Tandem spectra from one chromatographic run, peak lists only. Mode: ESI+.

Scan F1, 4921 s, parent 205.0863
77.950 108
94.860 191
119.036 178
121.090 100
123.151 80
134.126 142
145.007 203
149.100 999
157.025 74
161.119 371
163.169 919
164.145 153
188.195 762
198.238 71

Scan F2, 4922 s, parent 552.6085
296.370 471
313.222 86
496.380 206
534.675 999
535.692 673

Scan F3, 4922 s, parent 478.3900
102.128 14
153.012 11
263.902 21
281.913 25
300.113 11
304.905 96
322.916 326
360.840 284
394.846 23
418.856 77
419.854 999
436.859 13
437.867 36
478.384 19

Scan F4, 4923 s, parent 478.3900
371.241 85
393.405 69
400.246 69
418.218 363
419.125 246
420.197 243
421.224 97
433.434 153
434.470 80
443.437 118
449.373 79
460.332 999
461.344 907
462.339 78

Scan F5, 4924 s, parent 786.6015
184.001 999
392.016 17
504.488 23
522.402 21
601.636 22
645.873 16
698.694 15
701.428 11
726.742 30
727.856 26
728.861 20
768.029 31
768.796 63
769.570 53

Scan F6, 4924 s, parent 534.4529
288.910 999
296.332 145
300.910 549
306.920 563
318.920 202
320.920 170
322.914 221
347.922 202
356.849 261
415.861 917
433.872 309
474.872 795
475.873 248
492.883 469

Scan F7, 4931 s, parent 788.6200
184.047 999
184.937 78
186.020 20
506.415 19
524.559 37
552.751 26
603.617 387
647.656 17
727.904 34
728.880 34
730.694 35
770.171 53
770.862 141
771.715 57

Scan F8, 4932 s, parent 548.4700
418.148 150
430.220 119
463.205 172
475.407 397
487.596 122
488.540 284
489.373 254
490.427 263
504.489 186
506.421 118
530.459 926
531.351 999
532.103 253
540.120 131

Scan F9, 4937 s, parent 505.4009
281.074 120
282.130 106
343.200 141
417.327 176
420.071 103
431.289 149
445.314 339
446.271 106
447.489 121
461.362 144
463.535 218
487.402 999
488.439 639
496.933 183

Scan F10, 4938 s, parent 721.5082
118.043 33
125.112 34
137.880 30
146.982 49
184.073 999
185.077 107
244.980 32
301.817 34
335.737 33
469.201 49
542.229 34
549.283 41
595.357 49
686.870 38

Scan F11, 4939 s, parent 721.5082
184.080 250
580.630 394
595.440 592
597.574 354
637.408 220
647.540 228
661.385 803
662.358 252
663.704 239
677.158 265
685.527 203
703.518 999
704.470 607
705.577 233

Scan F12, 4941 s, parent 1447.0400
576.598 170
728.769 195
853.622 549
854.629 343
855.532 194
871.567 782
872.555 999
873.694 273
1048.892 165
1386.727 165
1387.604 165
1402.662 253
1428.762 343
1430.070 169

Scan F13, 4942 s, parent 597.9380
438.372 116
492.540 171
500.462 121
513.294 159
525.104 131
537.784 622
538.492 430
540.305 136
553.484 119
555.352 135
562.733 164
579.603 739
580.621 911
581.574 999

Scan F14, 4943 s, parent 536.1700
149.045 345
167.056 151
221.085 79
223.064 91
281.052 477
299.062 999
320.920 102
344.977 105
359.029 160
415.037 538
417.858 272
451.863 90
476.871 719
503.108 119

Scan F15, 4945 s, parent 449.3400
142.166 347
289.040 212
290.154 636
291.172 557
308.294 136
309.304 160
375.389 156
389.280 327
390.396 148
391.330 205
405.207 203
431.331 999
432.335 206
433.161 166

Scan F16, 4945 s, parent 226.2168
123.068 56
141.085 144
150.190 183
166.047 859
167.139 999
168.134 66
169.206 55
180.168 38
183.193 40
184.113 129
185.027 55
198.122 63
208.126 401
209.135 155

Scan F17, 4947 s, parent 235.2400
95.086 17
105.034 50
109.101 22
118.123 999
121.102 16
132.139 16
132.963 24
133.101 15
156.999 37
179.107 87
193.021 108
193.123 16
207.080 62
217.195 32

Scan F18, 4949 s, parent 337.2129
235.147 68
249.095 73
251.280 86
252.271 71
275.246 64
277.202 277
278.127 94
279.213 216
281.260 93
293.149 98
295.237 253
301.198 196
319.194 999
320.241 120

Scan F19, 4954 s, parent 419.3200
91.055 11
117.070 131
123.042 16
140.106 11
149.024 203
197.078 11
271.116 15
335.832 29
359.832 39
360.840 999
377.845 16
378.849 42

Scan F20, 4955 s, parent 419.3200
117.148 51
127.111 490
149.086 110
221.228 91
275.061 999
293.214 294
297.257 260
345.135 63
359.240 230
361.271 62
375.391 62
377.389 49
401.364 412
402.340 155

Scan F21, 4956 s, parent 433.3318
85.088 155
127.024 309
141.099 273
208.997 119
275.098 552
289.196 447
293.231 143
319.007 182
320.884 999
322.915 798
373.105 158
415.263 569
416.210 303
433.330 495

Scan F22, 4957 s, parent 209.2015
97.133 30
100.129 27
135.148 44
149.164 890
150.129 45
151.169 42
153.117 41
163.154 35
166.168 37
167.047 450
173.134 25
181.167 52
191.128 999
192.213 80

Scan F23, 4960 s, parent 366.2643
234.275 87
282.163 90
292.294 85
306.232 297
307.199 77
308.276 219
309.143 128
321.321 179
322.364 101
324.178 114
330.242 190
331.322 95
348.315 999
349.193 404

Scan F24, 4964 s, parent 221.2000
104.145 34
117.113 36
118.062 112
136.027 36
143.113 35
151.150 155
161.125 255
165.141 209
175.215 70
176.195 35
179.168 221
203.159 999
204.092 67
204.894 69

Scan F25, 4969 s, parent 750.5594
386.998 92
390.375 225
412.302 70
609.653 79
626.641 286
627.683 122
652.644 118
665.447 102
690.295 54
691.179 58
692.323 77
707.543 999
732.178 175
732.787 329

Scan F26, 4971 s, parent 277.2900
132.095 409
132.915 17
146.112 999
146.845 36
203.109 50
217.157 46
219.162 25
221.188 24
233.134 29
235.120 60
241.201 16
249.148 39
259.148 144
260.209 21

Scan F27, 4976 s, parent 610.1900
221.017 31
267.052 13
281.004 48
296.343 17
355.055 999
371.095 53
415.066 11
577.207 48
591.728 112
592.655 71
593.442 37

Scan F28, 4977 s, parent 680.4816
564.235 137
593.799 194
595.516 145
604.782 120
620.104 301
620.869 125
623.360 110
624.519 141
636.095 175
643.893 101
645.565 233
662.059 165
662.794 999
663.586 468

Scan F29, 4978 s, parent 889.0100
888.144 999
889.091 362

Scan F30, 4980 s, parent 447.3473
85.079 175
99.127 113
141.061 608
149.038 37
287.332 21
289.059 999
290.067 13
307.186 344
387.279 20
389.279 12
429.361 33
430.267 13
431.196 62

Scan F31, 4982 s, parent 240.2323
69.070 15
100.074 409
114.069 22
141.134 66
164.177 75
168.130 11
179.225 17
180.129 74
181.121 999
182.024 57
197.176 12
198.216 41
222.229 149
223.188 64

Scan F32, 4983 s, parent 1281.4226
666.588 176
678.666 214
694.832 673
1027.137 694
1027.978 203
1120.144 183
1158.072 186
1181.656 254
1186.583 184
1221.491 390
1222.179 249
1224.065 303
1244.293 450
1263.451 999

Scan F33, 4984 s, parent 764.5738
428.439 164
507.714 261
579.707 249
623.690 284
640.713 413
677.588 206
704.347 369
705.634 348
711.497 238
721.347 429
722.447 215
728.815 164
746.648 999
747.759 364

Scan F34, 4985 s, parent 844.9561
184.074 117
185.077 7
284.331 11
340.394 8
844.958 999

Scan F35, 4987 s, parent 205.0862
107.089 37
109.149 32
123.107 47
130.116 141
135.078 67
147.116 65
149.079 999
163.152 115
163.975 149
168.947 26
175.090 107
178.150 55
187.132 249
188.113 55

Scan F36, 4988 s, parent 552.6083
296.347 398
297.342 123
492.179 123
496.341 201
534.649 999
535.668 788

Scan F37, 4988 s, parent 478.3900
159.181 14
167.994 15
263.901 37
281.913 28
304.905 108
320.920 14
322.915 312
359.846 15
360.839 260
378.853 22
418.857 79
419.853 999
436.852 20
437.863 32

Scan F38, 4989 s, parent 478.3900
371.121 151
393.219 104
406.380 116
407.308 86
417.359 112
418.220 405
419.099 301
420.149 296
435.510 170
436.428 95
448.336 69
460.262 870
461.347 999
469.461 111

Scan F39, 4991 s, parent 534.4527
415.973 438
416.880 140
431.247 155
433.957 151
474.090 735
475.031 639
476.013 442
489.707 153
490.580 243
492.322 192
499.406 137
516.361 999
517.314 987
518.362 123

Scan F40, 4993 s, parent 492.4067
333.976 69
357.227 70
371.262 62
407.291 114
432.138 346
433.191 162
434.344 92
447.360 999
448.326 88
456.416 71
457.380 73
474.520 425
475.424 390
484.012 165

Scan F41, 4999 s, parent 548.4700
418.347 217
463.086 139
474.054 159
475.403 680
488.268 500
489.372 240
490.406 413
503.419 164
505.307 240
513.425 116
518.621 120
530.345 949
531.231 999
531.962 237

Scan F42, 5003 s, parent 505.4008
281.088 82
283.067 200
417.294 175
431.195 115
444.393 81
445.301 387
446.205 122
447.296 103
461.160 97
463.465 81
487.434 999
488.241 310
489.117 85
497.176 167

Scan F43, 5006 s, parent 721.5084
184.100 272
595.448 475
597.668 189
623.621 223
635.577 223
636.326 229
660.635 180
661.507 685
662.442 209
679.573 240
685.513 343
703.645 999
704.676 702
705.854 366

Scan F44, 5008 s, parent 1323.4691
793.657 143
1051.909 162
1060.651 190
1122.574 112
1137.229 210
1224.512 150
1238.870 335
1263.200 143
1263.932 123
1264.761 132
1266.257 206
1287.111 127
1289.677 114
1305.630 999

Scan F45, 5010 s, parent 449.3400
141.103 483
142.102 556
289.113 332
290.172 510
291.177 773
308.233 200
309.365 178
365.239 197
389.353 322
406.354 171
407.283 173
431.439 999
432.406 268
433.205 189

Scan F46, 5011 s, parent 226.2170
123.127 33
140.167 12
141.074 119
150.108 168
166.096 716
167.159 999
168.206 32
182.141 44
183.071 16
184.178 119
185.096 26
198.243 19
208.181 282
209.209 158

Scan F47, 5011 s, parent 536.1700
149.045 378
167.056 133
221.085 76
223.064 76
281.052 488
299.062 999
320.920 100
344.977 115
359.029 162
415.037 519
417.858 296
451.864 80
476.871 630
503.109 90

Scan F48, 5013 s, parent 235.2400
95.086 18
105.034 56
109.101 17
118.123 999
123.081 15
132.138 17
132.963 30
133.102 17
157.000 31
179.107 86
193.021 109
207.081 52
217.122 15
217.195 35

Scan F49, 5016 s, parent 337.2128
207.120 58
213.260 49
238.273 55
247.118 52
259.185 61
263.158 78
277.184 236
278.156 128
279.291 99
293.271 168
295.228 200
301.327 62
319.291 999
320.309 150

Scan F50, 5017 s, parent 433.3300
95.086 12
98.984 999
123.117 23
149.023 30
154.121 12
167.031 11
197.079 17
208.953 234
210.950 270
212.947 38
313.750 12
320.920 45
322.916 38
425.479 12

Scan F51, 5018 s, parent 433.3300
99.037 147
127.063 192
141.039 346
149.030 112
275.166 462
289.183 523
293.257 199
307.163 141
319.017 110
320.885 999
322.914 650
373.098 419
415.309 763
416.296 286

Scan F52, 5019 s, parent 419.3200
117.070 123
137.058 11
149.023 178
197.078 12
263.904 10
302.929 12
335.833 26
359.832 39
360.839 999
377.842 22
378.850 48

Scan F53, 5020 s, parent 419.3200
71.054 72
127.126 490
149.078 186
221.187 96
275.051 999
293.207 277
297.227 169
345.194 75
359.155 183
361.122 115
375.065 108
377.107 96
401.306 522
402.225 115

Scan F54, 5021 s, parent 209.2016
124.050 27
133.098 22
139.093 45
148.989 548
151.095 36
153.069 30
163.145 20
165.217 28
166.121 51
167.066 339
168.057 27
173.160 55
191.052 999
192.165 47

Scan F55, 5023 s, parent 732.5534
184.021 999
393.371 73
547.459 145
591.606 200
616.637 51
647.365 56
672.212 256
673.084 126
674.069 73
688.428 73
696.714 62
713.913 130
714.830 477
715.754 555

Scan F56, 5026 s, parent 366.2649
237.257 82
238.239 94
292.180 144
306.243 323
307.215 204
308.278 94
309.150 85
321.291 75
322.240 84
323.284 100
324.182 162
331.368 155
348.316 999
349.276 337

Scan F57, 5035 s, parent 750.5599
388.239 65
390.371 155
412.337 81
587.691 75
609.711 67
626.652 260
652.669 229
663.572 60
690.646 81
692.513 67
707.579 999
715.031 82
732.534 252
733.501 117

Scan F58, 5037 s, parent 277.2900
123.128 14
132.090 402
132.941 23
146.097 999
161.209 28
203.172 21
217.030 46
218.061 19
221.107 26
231.180 15
233.137 22
235.224 39
259.171 174
260.132 28

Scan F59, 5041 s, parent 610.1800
149.045 108
167.056 38
221.084 177
239.095 155
281.051 91
285.010 137
299.062 172
353.398 31
355.070 999
400.985 68
415.037 96
418.996 46
489.057 39
591.664 44

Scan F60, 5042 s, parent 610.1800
221.179 37
267.025 18
281.052 43
355.105 999
371.128 54
415.175 17
550.211 12
577.163 48
591.711 100
592.672 55
593.336 38

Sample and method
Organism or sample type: Homo sapiens
Instrument: LTQ Orbitrap Velos
This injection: material: primary human airway epithelial cells; method: lipidomics, positive mode, LC-MS/MS, LTQ Orbitrap Velos; time: 0 h; extract: MPLEx chloroform/methanol, lipid phase; treatment: mock infection
Project: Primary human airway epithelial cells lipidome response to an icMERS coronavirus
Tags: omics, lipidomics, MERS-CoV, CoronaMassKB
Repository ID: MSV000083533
